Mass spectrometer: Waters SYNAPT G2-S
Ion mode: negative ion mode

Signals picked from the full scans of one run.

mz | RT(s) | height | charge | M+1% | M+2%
271.060 | 720 | 3.6e2 | - | - | -
638.806 | 720 | 3.2e2 | - | - | -
128.035 | 720 | 2.7e2 | - | - | -
796.689 | 720 | 2.1e2 | - | - | -
689.821 | 720 | 1.9e2 | - | - | -
195.063 | 720 | 1.7e2 | - | - | -
185.041 | 720 | 1.4e2 | - | - | -
558.788 | 723 | 4.2e2 | - | - | -
501.845 | 723 | 1.9e2 | - | - | -
432.844 | 728 | 5.1e2 | - | - | -
187.096 | 728 | 4.8e2 | - | - | -
144.044 | 728 | 2.6e2 | - | - | -
489.266 | 728 | 2.5e2 | - | - | -
283.106 | 728 | 2.3e2 | - | - | -
621.839 | 728 | 2.2e2 | - | - | -
182.919 | 728 | 1.7e2 | - | - | -
321.205 | 732 | 6.8e2 | - | - | -
394.882 | 732 | 2.0e2 | - | - | -
386.929 | 732 | 1.6e2 | - | - | -
826.777 | 732 | 1.2e2 | - | - | -
502.827 | 736 | 2.9e2 | - | - | -
798.779 | 736 | 2.1e2 | - | - | -
656.864 | 736 | 1.9e2 | - | - | -
806.730 | 736 | 1.7e2 | - | - | -
586.795 | 736 | 1.4e2 | - | - | -
815.755 | 736 | 1.4e2 | - | - | -
381.223 | 740 | 9.8e2 | - | - | -
840.744 | 740 | 5.2e2 | - | - | -
250.141 | 740 | 2.6e2 | - | - | -
780.760 | 743 | 3.0e2 | - | - | -
658.721 | 743 | 1.6e2 | - | - | -
206.896 | 748 | 2.9e2 | - | - | -
485.866 | 748 | 2.3e2 | - | - | -
172.940 | 748 | 2.2e2 | - | - | -
311.195 | 748 | 1.7e2 | - | - | -
120.055 | 748 | 1.6e2 | - | - | -
534.787 | 748 | 1.5e2 | - | - | -
736.738 | 751 | 4.8e2 | - | - | -
307.191 | 751 | 2.7e2 | - | - | -
340.998 | 751 | 2.2e2 | - | - | -
434.846 | 751 | 2.0e2 | - | - | -
847.705 | 751 | 1.8e2 | - | - | -
664.809 | 751 | 1.5e2 | - | - | -
263.958 | 751 | 1.3e2 | - | - | -
128.958 | 756 | 4.3e2 | - | - | -
746.774 | 756 | 3.5e2 | - | - | -
684.724 | 756 | 2.8e2 | - | - | -
714.735 | 756 | 2.5e2 | - | - | -
338.857 | 756 | 2.4e2 | - | - | -
356.154 | 756 | 2.2e2 | - | - | -
389.150 | 760 | 4.3e2 | - | - | -
822.690 | 760 | 3.1e2 | - | - | -
277.062 | 760 | 2.1e2 | - | - | -
764.728 | 760 | 2.0e2 | - | - | -
159.065 | 760 | 1.8e2 | - | - | -
308.955 | 760 | 1.0e2 | - | - | -
209.077 | 764 | 4.1e2 | - | - | -
600.770 | 764 | 3.3e2 | - | - | -
822.705 | 764 | 3.2e2 | - | - | -
389.155 | 764 | 2.8e2 | - | - | -
801.747 | 764 | 1.8e2 | - | - | -
747.763 | 764 | 1.2e2 | - | - | -
694.760 | 768 | 6.8e2 | - | - | -
339.197 | 768 | 6.5e2 | - | - | -
642.746 | 768 | 4.2e2 | - | - | -
778.722 | 768 | 3.5e2 | - | - | -
832.728 | 768 | 2.8e2 | - | - | -
233.151 | 768 | 2.4e2 | - | - | -
151.011 | 768 | 2.4e2 | - | - | -
224.996 | 768 | 2.1e2 | - | - | -
320.975 | 768 | 2.0e2 | - | - | -
842.771 | 768 | 2.0e2 | - | - | -
100.925 | 768 | 1.5e2 | - | - | -
157.010 | 771 | 7.4e2 | - | - | -
213.012 | 771 | 5.7e2 | - | - | -
104.953 | 771 | 5.6e2 | - | - | -
364.862 | 771 | 4.0e2 | - | - | -
501.843 | 771 | 2.9e2 | - | - | -
752.704 | 771 | 2.6e2 | - | - | -
326.899 | 771 | 2.4e2 | - | - | -
254.902 | 776 | 4.1e2 | - | - | -
409.302 | 776 | 2.9e2 | - | - | -
706.795 | 776 | 2.4e2 | - | - | -
195.062 | 776 | 2.1e2 | - | - | -
841.772 | 776 | 1.7e2 | - | - | -
584.794 | 779 | 6.4e2 | - | - | -
710.733 | 779 | 5.8e2 | - | - | -
668.753 | 779 | 5.4e2 | - | - | -
502.833 | 779 | 4.4e2 | - | - | -
138.018 | 779 | 3.5e2 | - | - | -
490.802 | 779 | 2.8e2 | - | - | -
233.970 | 779 | 2.3e2 | - | - | -
485.858 | 779 | 2.0e2 | - | - | -
239.066 | 779 | 2.0e2 | - | - | -
752.715 | 784 | 2.3e2 | - | - | -
726.704 | 784 | 2.3e2 | - | - | -
728.711 | 784 | 2.1e2 | - | - | -
574.763 | 784 | 1.9e2 | - | - | -
346.953 | 784 | 1.4e2 | - | - | -
178.049 | 788 | 1.1e3 | - | - | -
324.885 | 788 | 3.8e2 | - | - | -
225.953 | 788 | 2.6e2 | - | - | -
293.174 | 792 | 1.1e3 | - | - | -
279.159 | 792 | 7.9e2 | - | - | -
237.942 | 792 | 4.0e2 | - | - | -
197.960 | 792 | 3.5e2 | - | - | -
296.868 | 792 | 2.6e2 | - | - | -
142.927 | 792 | 2.5e2 | - | - | -
326.183 | 792 | 2.3e2 | - | - | -
796.731 | 792 | 2.1e2 | - | - | -
652.774 | 796 | 1.4e3 | 1 | 28 | 43
321.205 | 796 | 1.1e3 | - | - | -
554.843 | 796 | 9.8e2 | - | - | -
129.975 | 796 | 9.7e2 | - | - | -
196.945 | 796 | 9.6e2 | - | - | -
736.735 | 796 | 9.4e2 | - | - | -
432.847 | 796 | 9.1e2 | - | - | -
626.774 | 796 | 7.5e2 | - | - | -
846.699 | 796 | 7.4e2 | - | - | -
668.745 | 796 | 6.5e2 | - | - | -
848.738 | 796 | 6.1e2 | - | - | -
806.717 | 796 | 5.7e2 | - | - | -
515.117 | 796 | 5.6e2 | - | - | -
558.786 | 796 | 5.5e2 | - | - | -
848.699 | 796 | 5.4e2 | - | - | -
212.908 | 796 | 5.4e2 | - | - | -
822.739 | 796 | 5.3e2 | - | - | -
418.874 | 796 | 5.2e2 | - | - | -
350.888 | 796 | 4.8e2 | - | - | -
780.717 | 796 | 4.7e2 | - | - | -
516.810 | 796 | 4.6e2 | - | - | -
586.788 | 796 | 4.4e2 | - | - | -
712.731 | 796 | 4.4e2 | - | - | -
764.739 | 796 | 4.3e2 | - | - | -
135.893 | 796 | 3.8e2 | - | - | -
220.952 | 796 | 3.1e2 | - | - | -
644.745 | 796 | 2.8e2 | - | - | -
307.188 | 796 | 2.5e2 | - | - | -
735.044 | 796 | 1.8e2 | - | - | -
526.842 | 799 | 1.3e3 | - | - | -
830.729 | 799 | 1.1e3 | - | - | -
841.757 | 799 | 1.1e3 | - | - | -
832.771 | 799 | 1.0e3 | - | - | -
442.883 | 799 | 1.0e3 | - | - | -
694.758 | 799 | 9.9e2 | - | - | -
842.756 | 799 | 9.8e2 | - | - | -
584.786 | 799 | 8.8e2 | - | - | -
542.815 | 799 | 8.7e2 | - | - | -
322.887 | 799 | 8.6e2 | - | - | -
778.714 | 799 | 8.5e2 | - | - | -
849.741 | 799 | 8.0e2 | - | - | -
280.903 | 799 | 7.9e2 | - | - | -
458.858 | 799 | 7.5e2 | - | - | -
486.856 | 799 | 7.4e2 | - | - | -
848.746 | 799 | 7.2e2 | - | - | -
474.830 | 799 | 6.9e2 | - | - | -
425.248 | 799 | 5.9e2 | - | - | -
628.772 | 799 | 5.8e2 | - | - | -
240.925 | 799 | 5.7e2 | - | - | -
806.761 | 799 | 5.3e2 | - | - | -
696.757 | 799 | 5.2e2 | - | - | -
351.215 | 799 | 5.0e2 | - | - | -
612.797 | 799 | 4.9e2 | - | - | -
748.771 | 799 | 4.7e2 | - | - | -
835.740 | 799 | 4.7e2 | - | - | -
738.730 | 799 | 4.3e2 | - | - | -
333.930 | 799 | 4.1e2 | - | - | -
265.947 | 799 | 4.1e2 | - | - | -
670.748 | 799 | 3.7e2 | - | - | -
544.812 | 799 | 3.6e2 | - | - | -
325.179 | 804 | 9.6e2 | - | - | -
114.988 | 804 | 4.4e2 | - | - | -
392.867 | 804 | 4.3e2 | - | - | -
231.929 | 808 | 1.9e3 | - | - | -
102.933 | 808 | 1.3e3 | - | - | -
146.922 | 808 | 8.8e2 | - | - | -
132.867 | 808 | 5.4e2 | - | - | -
168.987 | 812 | 1.4e3 | - | - | -
294.825 | 812 | 9.7e2 | - | - | -
238.075 | 812 | 9.6e2 | - | - | -
164.925 | 812 | 9.3e2 | - | - | -
246.882 | 812 | 7.5e2 | - | - | -
135.970 | 812 | 7.3e2 | - | - | -
342.863 | 812 | 2.6e2 | - | - | -
127.869 | 816 | 1.4e3 | - | - | -
268.864 | 816 | 1.4e3 | - | - | -
261.847 | 816 | 1.2e3 | - | - | -
224.059 | 816 | 9.9e2 | - | - | -
173.870 | 816 | 9.0e2 | - | - | -
265.824 | 816 | 8.2e2 | - | - | -
288.614 | 816 | 6.3e2 | - | - | -
184.875 | 816 | 6.2e2 | - | - | -
329.834 | 816 | 5.1e2 | - | - | -
166.923 | 816 | 4.1e2 | - | - | -
416.836 | 816 | 2.4e2 | - | - | -
149.993 | 821 | 7.7e2 | - | - | -
134.864 | 821 | 7.0e2 | - | - | -
229.870 | 821 | 4.7e2 | - | - | -
375.836 | 821 | 4.2e2 | - | - | -
245.064 | 821 | 4.1e2 | - | - | -
505.790 | 821 | 3.3e2 | - | - | -
354.849 | 821 | 2.9e2 | - | - | -
410.803 | 821 | 2.3e2 | - | - | -
340.832 | 821 | 2.2e2 | - | - | -
307.850 | 824 | 1.8e3 | 1 | 14 | 20
263.862 | 824 | 1.4e3 | - | - | -
291.878 | 824 | 9.8e2 | - | - | -
217.859 | 824 | 7.6e2 | - | - | -
161.924 | 824 | 7.0e2 | - | - | -
326.897 | 824 | 6.1e2 | - | - | -
482.801 | 824 | 6.0e2 | - | - | -
218.866 | 824 | 5.5e2 | - | - | -
323.849 | 824 | 5.5e2 | - | - | -
342.819 | 824 | 5.0e2 | - | - | -
233.927 | 824 | 4.6e2 | - | - | -
191.934 | 824 | 4.6e2 | - | - | -
166.909 | 824 | 4.4e2 | - | - | -
206.970 | 824 | 4.3e2 | - | - | -
537.754 | 824 | 3.9e2 | - | - | -
379.812 | 824 | 3.5e2 | - | - | -
221.873 | 824 | 3.4e2 | - | - | -
339.905 | 824 | 3.0e2 | - | - | -
162.931 | 824 | 3.0e2 | - | - | -
247.890 | 824 | 2.5e2 | - | - | -
311.828 | 824 | 2.3e2 | - | - | -
507.865 | 824 | 1.6e2 | - | - | -
365.879 | 827 | 1.1e3 | - | - | -
143.934 | 827 | 1.0e3 | - | - | -
149.906 | 827 | 9.3e2 | - | - | -
135.901 | 827 | 7.9e2 | - | - | -
350.851 | 827 | 6.9e2 | - | - | -
278.849 | 827 | 6.2e2 | - | - | -
225.894 | 827 | 5.7e2 | - | - | -
237.904 | 827 | 5.3e2 | - | - | -
531.743 | 827 | 5.1e2 | - | - | -
443.822 | 827 | 5.0e2 | - | - | -
550.785 | 827 | 4.5e2 | - | - | -
395.773 | 827 | 4.4e2 | - | - | -
394.881 | 827 | 4.1e2 | - | - | -
595.683 | 827 | 3.9e2 | - | - | -
258.911 | 827 | 3.7e2 | - | - | -
137.897 | 827 | 3.7e2 | - | - | -
148.898 | 827 | 3.7e2 | - | - | -
437.839 | 827 | 3.7e2 | - | - | -
776.614 | 827 | 3.5e2 | - | - | -
196.911 | 827 | 3.4e2 | - | - | -
592.712 | 827 | 3.1e2 | - | - | -
492.756 | 827 | 3.1e2 | - | - | -
241.901 | 827 | 3.0e2 | - | - | -
285.905 | 827 | 2.8e2 | - | - | -
563.715 | 827 | 2.6e2 | - | - | -
660.694 | 827 | 2.5e2 | - | - | -
514.774 | 827 | 1.9e2 | - | - | -
686.758 | 827 | 1.8e2 | - | - | -
498.774 | 827 | 1.6e2 | - | - | -
424.808 | 832 | 1.5e3 | - | - | -
488.817 | 832 | 1.3e3 | 1 | 19 | -
492.793 | 832 | 1.1e3 | 1 | 23 | -
375.871 | 832 | 7.4e2 | - | - | -
117.935 | 832 | 7.2e2 | - | - | -
163.940 | 832 | 6.3e2 | - | - | -
605.743 | 832 | 6.2e2 | - | - | -
618.770 | 832 | 6.1e2 | - | - | -
463.757 | 832 | 5.9e2 | - | - | -
439.879 | 832 | 4.9e2 | - | - | -
556.803 | 832 | 4.5e2 | 1 | 36 | -
422.810 | 832 | 4.2e2 | - | - | -
346.833 | 832 | 3.8e2 | - | - | -
190.870 | 832 | 3.7e2 | - | - | -
428.786 | 832 | 3.7e2 | - | - | -
486.780 | 832 | 3.4e2 | - | - | -
495.728 | 832 | 3.4e2 | - | - | -
388.795 | 832 | 3.4e2 | - | - | -
339.819 | 832 | 3.1e2 | - | - | -
152.922 | 832 | 2.9e2 | - | - | -
478.759 | 832 | 2.9e2 | - | - | -
203.903 | 832 | 2.9e2 | - | - | -
560.779 | 832 | 2.9e2 | - | - | -
576.745 | 832 | 2.5e2 | - | - | -
149.927 | 832 | 2.4e2 | - | - | -
188.931 | 832 | 2.3e2 | - | - | -
167.917 | 836 | 1.1e3 | - | - | -
556.799 | 836 | 7.2e2 | - | - | -
418.838 | 836 | 5.8e2 | - | - | -
624.788 | 836 | 4.2e2 | - | - | -
456.780 | 836 | 3.4e2 | - | - | -
354.829 | 836 | 3.2e2 | - | - | -
433.863 | 836 | 3.2e2 | - | - | -
407.812 | 836 | 3.1e2 | - | - | -
381.829 | 836 | 2.9e2 | - | - | -
543.778 | 836 | 2.7e2 | - | - | -
369.854 | 836 | 2.4e2 | - | - | -
673.727 | 836 | 2.3e2 | - | - | -
303.907 | 836 | 2.0e2 | - | - | -
385.863 | 836 | 1.9e2 | - | - | -
508.762 | 836 | 1.7e2 | - | - | -
525.771 | 836 | 1.4e2 | - | - | -
240.900 | 840 | 1.1e3 | - | - | -
236.925 | 840 | 4.3e2 | - | - | -
193.916 | 840 | 3.5e2 | - | - | -
650.741 | 840 | 2.5e2 | - | - | -
692.773 | 840 | 2.4e2 | - | - | -
506.759 | 840 | 2.3e2 | - | - | -
363.882 | 840 | 1.8e2 | - | - | -
391.835 | 844 | 6.4e2 | - | - | -
307.885 | 844 | 4.2e2 | - | - | -
527.804 | 844 | 3.9e2 | - | - | -
496.773 | 844 | 3.2e2 | - | - | -
445.820 | 844 | 2.8e2 | - | - | -
425.808 | 844 | 2.6e2 | - | - | -
330.838 | 844 | 1.8e2 | - | - | -
375.868 | 848 | 6.0e2 | - | - | -
240.908 | 848 | 3.3e2 | - | - | -
330.868 | 848 | 2.6e2 | - | - | -
559.775 | 848 | 2.6e2 | - | - | -
501.852 | 848 | 1.9e2 | - | - | -
102.941 | 848 | 1.8e2 | - | - | -
398.854 | 852 | 3.9e2 | - | - | -
241.899 | 852 | 3.6e2 | - | - | -
574.744 | 852 | 3.1e2 | - | - | -
273.859 | 852 | 2.1e2 | - | - | -
595.792 | 852 | 1.9e2 | - | - | -
413.825 | 852 | 1.9e2 | - | - | -
444.821 | 852 | 1.2e2 | - | - | -
582.759 | 855 | 2.8e2 | - | - | -
308.092 | 855 | 1.8e2 | - | - | -
197.900 | 860 | 2.6e2 | - | - | -
496.766 | 860 | 2.0e2 | - | - | -
624.782 | 863 | 2.8e2 | - | - | -
511.840 | 863 | 2.0e2 | - | - | -
316.888 | 863 | 1.1e2 | - | - | -
542.770 | 868 | 2.8e2 | - | - | -
113.988 | 868 | 1.3e2 | - | - | -
263.099 | 876 | 2.8e2 | - | - | -
490.802 | 880 | 1.2e2 | - | - | -
501.846 | 883 | 1.6e2 | - | - | -
